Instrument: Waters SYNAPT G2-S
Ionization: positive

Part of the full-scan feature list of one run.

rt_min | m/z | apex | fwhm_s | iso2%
10.47 | 280.097 | 4.9e2 | 141 | -
10.47 | 329.192 | 4.1e2 | 84 | -
10.52 | 595.356 | 2.4e3 | 12 | -
10.52 | 524.357 | 2.3e3 | 17 | -
10.52 | 332.331 | 1.1e3 | 242 | -
10.52 | 184.111 | 3.1e2 | 28 | -
10.58 | 831.977 | 2.5e3 | 12 | -
10.58 | 791.015 | 1.8e3 | 15 | -
10.58 | 514.873 | 9.7e2 | 106 | -
10.58 | 139.123 | 5.5e2 | 213 | -
10.58 | 350.261 | 2.9e2 | 28 | -
10.66 | 727.450 | 2.5e3 | 16 | -
10.66 | 746.983 | 2.1e3 | 25 | -
10.66 | 769.499 | 2.1e3 | 15 | -
10.66 | 735.938 | 2.0e3 | 16 | -
10.66 | 243.120 | 1.1e3 | 250 | -
10.66 | 786.819 | 4.1e2 | 53 | -
10.66 | 178.159 | 3.2e2 | 107 | -
10.66 | 329.228 | 3.1e2 | 89 | -
10.72 | 705.437 | 2.3e3 | 16 | -
10.72 | 122.097 | 1.7e3 | 233 | -
10.72 | 236.168 | 6.9e2 | 116 | -
10.72 | 550.626 | 5.3e2 | 16 | -
10.72 | 350.255 | 4.9e2 | 92 | -
10.72 | 561.360 | 4.6e2 | 35 | -
10.72 | 289.066 | 3.5e2 | 25 | -
10.72 | 489.190 | 2.5e2 | 23 | -
10.80 | 273.167 | 2.7e3 | 241 | -
10.80 | 152.022 | 2.3e2 | 28 | -
10.86 | 420.880 | 5.4e2 | 41 | -
10.86 | 133.076 | 3.3e2 | 115 | -
10.86 | 138.091 | 3.3e2 | 117 | -
10.86 | 336.127 | 3.3e2 | 33 | -
10.86 | 335.219 | 3.2e2 | 53 | -
10.86 | 164.107 | 2.8e2 | 25 | -
10.86 | 284.330 | 2.7e2 | 72 | -
10.86 | 167.118 | 2.7e2 | 44 | -
10.86 | 396.872 | 2.4e2 | 28 | -
10.86 | 362.149 | 2.4e2 | 31 | -
10.86 | 262.113 | 2.3e2 | 36 | -
